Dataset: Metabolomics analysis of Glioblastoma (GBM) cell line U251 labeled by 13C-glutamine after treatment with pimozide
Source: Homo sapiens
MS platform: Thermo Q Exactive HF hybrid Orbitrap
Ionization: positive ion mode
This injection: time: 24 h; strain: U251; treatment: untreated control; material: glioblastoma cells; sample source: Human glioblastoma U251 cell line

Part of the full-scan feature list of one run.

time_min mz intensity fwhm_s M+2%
3.82 134.106 4.2e5 14 -
3.82 69.045 4.2e5 3 -
3.83 176.066 4.0e5 11 -
3.85 61.028 4.9e5 1 -
3.86 145.097 5.1e5 5 -
3.87 69.045 4.2e5 2 -
3.88 432.235 2.2e5 35 -
3.88 282.279 1.8e5 39 -
3.88 69.045 4.1e5 1 -
3.89 61.028 4.9e5 2 -
3.90 69.045 4.0e5 1 -
3.91 262.128 4.3e5 13 -
3.92 69.070 4.9e5 10 -
3.94 191.164 3.7e5 125 -
3.94 132.077 7.0e5 14 -
3.95 332.188 4.3e5 12 -
3.96 550.411 1.8e5 16 -
3.97 69.045 4.1e5 4 -
3.99 185.165 3.7e5 17 -
4.00 69.045 4.2e5 3 -
4.01 144.982 2.6e5 45 -
4.03 170.117 2.0e5 14 -
4.03 280.263 2.1e5 31 -
4.05 61.028 7.5e5 4 -
4.06 188.128 1.9e5 15 -
4.07 69.045 4.3e5 4 -
4.08 336.201 2.4e5 18 -
4.08 109.101 1.7e5 38 -
4.08 271.115 1.6e5 21 -
4.09 61.028 7.4e5 1 -
4.10 657.122 1.9e5 14 -
4.10 329.157 2.2e5 14 -
4.10 279.158 1.6e5 59 -
4.11 278.159 1.9e5 15 -
4.11 405.207 1.7e5 11 -
4.11 354.211 1.5e5 9 -
4.11 260.167 2.5e5 10 -
4.12 61.028 7.6e5 2 -
4.13 636.142 1.6e5 15 -
4.13 69.045 4.5e5 12 -
4.14 175.086 3.9e5 3 -
4.14 290.159 1.7e5 15 -
4.14 109.065 1.6e5 16 -
4.15 95.085 1.6e5 24 -
4.16 310.590 4.0e5 14 -
4.17 121.039 5.6e5 4 -
4.17 184.086 3.0e5 9 -
4.17 620.172 2.8e5 13 -
4.17 388.254 1.5e5 85 -
4.17 309.090 1.6e5 2 -
4.18 406.242 2.2e5 23 -
4.18 115.075 1.8e5 23 -
4.18 124.047 1.6e5 8 -
4.18 139.050 5.8e5 4 -
4.18 111.080 2.2e5 25 -
4.19 119.049 1.1e6 11 -
4.19 147.044 9.8e5 10 -
4.19 91.054 6.2e5 9 -
4.19 183.101 1.9e5 26 -
4.19 121.064 1.8e5 8 -
4.19 138.091 3.1e5 20 -
4.19 334.185 1.7e5 21 -
4.19 95.049 4.9e5 9 -
4.19 640.155 4.1e5 15 -
4.19 468.279 2.4e5 8 -
4.19 494.295 1.8e5 9 -
4.20 454.264 6.9e5 10 -
4.20 635.139 6.9e5 22 -
4.20 466.264 5.7e5 4 -
4.20 615.156 5.2e5 13 -
4.20 99.044 2.2e5 16 -
4.20 436.254 2.2e5 7 -
4.20 318.172 2.0e5 7 -
4.20 448.253 2.0e5 6 -
4.20 141.091 1.7e5 15 -
4.20 318.190 1.7e5 27 -
4.20 510.290 1.6e5 8 -
4.20 410.237 1.6e5 8 -
4.20 420.258 1.7e5 8 -
4.20 262.164 1.7e5 25 -
4.20 376.232 2.4e5 21 -
4.20 404.227 1.8e5 15 -
4.20 348.201 1.6e5 1 -
4.20 340.196 2.2e5 6 -
4.21 202.180 1.9e5 8 -
4.21 190.053 1.8e5 1 -
4.21 619.176 4.2e5 14 -
4.21 186.034 2.9e5 2 -
4.21 145.097 2.4e5 5 -
4.21 614.159 9.2e5 20 -
4.21 512.306 3.4e5 12 -
4.21 450.269 3.2e5 17 -
4.21 139.075 1.8e5 18 -
4.21 322.186 1.7e5 1 -
4.22 380.227 5.0e5 19 -
4.22 129.739 3.8e5 2 -
4.22 394.242 3.6e5 1 -
4.22 302.214 1.6e5 3 -
4.23 72.081 8.4e5 3 -
4.23 613.104 1.5e5 2 -
